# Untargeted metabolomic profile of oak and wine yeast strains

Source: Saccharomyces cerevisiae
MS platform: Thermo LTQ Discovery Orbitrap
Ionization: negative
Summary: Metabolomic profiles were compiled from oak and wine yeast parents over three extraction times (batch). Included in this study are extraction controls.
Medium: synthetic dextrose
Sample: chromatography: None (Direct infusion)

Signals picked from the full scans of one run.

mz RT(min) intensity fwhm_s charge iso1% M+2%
72.884 0.51 5.6e4 13 - - -
72.890 0.51 5.2e4 5 - - -
655.859 0.51 2.4e5 3 - - -
656.369 0.51 7.2e4 2 - - -
99.043 0.51 3.0e4 3 - - -
94.981 0.51 2.8e4 3 - - -
655.677 0.52 4.0e5 4 - - -
163.895 0.52 8.3e4 4 - - -
326.579 0.52 8.3e4 5 - - -
163.932 0.52 7.6e4 4 - - -
72.849 0.52 4.2e4 5 - - -
655.945 0.53 4.4e5 5 - - -
655.918 0.53 2.5e5 5 - - -
326.632 0.53 1.9e5 5 - - -
163.971 0.53 8.3e4 9 - - -
163.983 0.53 8.3e4 4 - - -
91.040 0.53 4.2e4 7 - - -
72.839 0.54 4.4e4 11 - - -
196.360 0.54 2.6e4 5 - - -
656.189 0.55 2.4e5 2 - - -
656.127 0.55 2.0e5 4 - - -
656.353 0.55 1.1e5 2 - - -
72.878 0.55 5.9e4 6 - - -
321.258 0.55 3.4e4 8 - - -
655.710 0.56 6.1e5 2 - - -
163.926 0.56 1.4e5 6 - - -
72.856 0.56 9.4e4 4 - - -
655.957 0.57 2.4e5 1 - - -
163.974 0.57 9.1e4 9 - - -
195.646 0.57 3.6e4 2 - - -
655.564 0.58 3.4e5 6 - - -
655.485 0.58 2.8e5 4 - - -
655.070 0.58 2.3e5 2 - - -
655.505 0.58 2.2e5 5 - - -
655.011 0.58 1.0e5 3 - - -
163.872 0.58 6.8e4 6 - - -
163.840 0.58 5.0e4 3 - - -
163.863 0.58 4.8e4 4 - - -
655.260 0.59 2.3e5 4 - - -
326.613 0.59 1.9e5 7 - - -
163.858 0.59 9.4e4 3 - - -
72.823 0.59 6.7e4 7 - - -
72.819 0.59 5.0e4 4 - - -
72.811 0.59 4.8e4 5 - - -
72.827 0.59 4.3e4 8 - - -
655.324 0.59 1.4e5 4 - - -
164.035 0.59 1.0e5 4 - - -
164.051 0.59 8.4e4 4 - - -
164.057 0.59 7.6e4 5 - - -
655.534 0.60 2.4e5 10 - - -
163.889 0.60 6.0e4 8 - - -
655.658 0.61 4.0e5 3 - - -
655.779 0.61 3.3e5 3 - - -
163.913 0.61 9.4e4 6 - - -
104.044 0.61 3.2e4 4 - - -
656.185 0.62 1.9e5 2 - - -
163.990 0.62 5.9e4 5 - - -
72.917 0.62 4.9e4 3 - - -
656.033 0.63 3.5e5 6 - - -
163.979 0.63 1.0e5 6 - - -
83.014 0.63 4.1e4 4 - - -
182.931 0.63 3.0e4 6 - - -
655.974 0.64 3.2e5 2 - - -
656.056 0.64 2.0e5 3 - - -
164.004 0.64 1.1e5 3 - - -
164.010 0.64 8.2e4 5 - - -
72.891 0.64 7.2e4 5 - - -
679.722 0.64 4.2e4 3 - - -
195.660 0.64 3.2e4 3 - - -
326.605 0.65 2.1e5 5 - - -
655.853 0.66 4.2e5 6 - - -
655.636 0.66 3.5e5 2 - - -
163.965 0.66 1.1e5 7 - - -
163.824 0.66 4.0e4 3 - - -
655.754 0.67 4.3e5 6 - - -
655.556 0.67 3.3e5 7 - - -
163.950 0.67 9.4e4 4 - - -
655.671 0.68 3.5e5 5 - - -
72.893 0.68 5.3e4 4 - - -
656.284 0.68 4.4e4 2 - - -
655.997 0.68 2.8e5 3 - - -
699.699 0.69 3.9e4 2 - - -
326.575 0.71 1.9e5 4 - - -
655.230 0.72 3.9e5 3 - - -
72.815 0.72 3.4e4 2 - - -
72.811 0.72 5.1e4 2 - - -
72.823 0.72 4.8e4 4 - - -
655.308 0.73 4.4e5 2 - - -
655.036 0.73 2.3e5 3 - - -
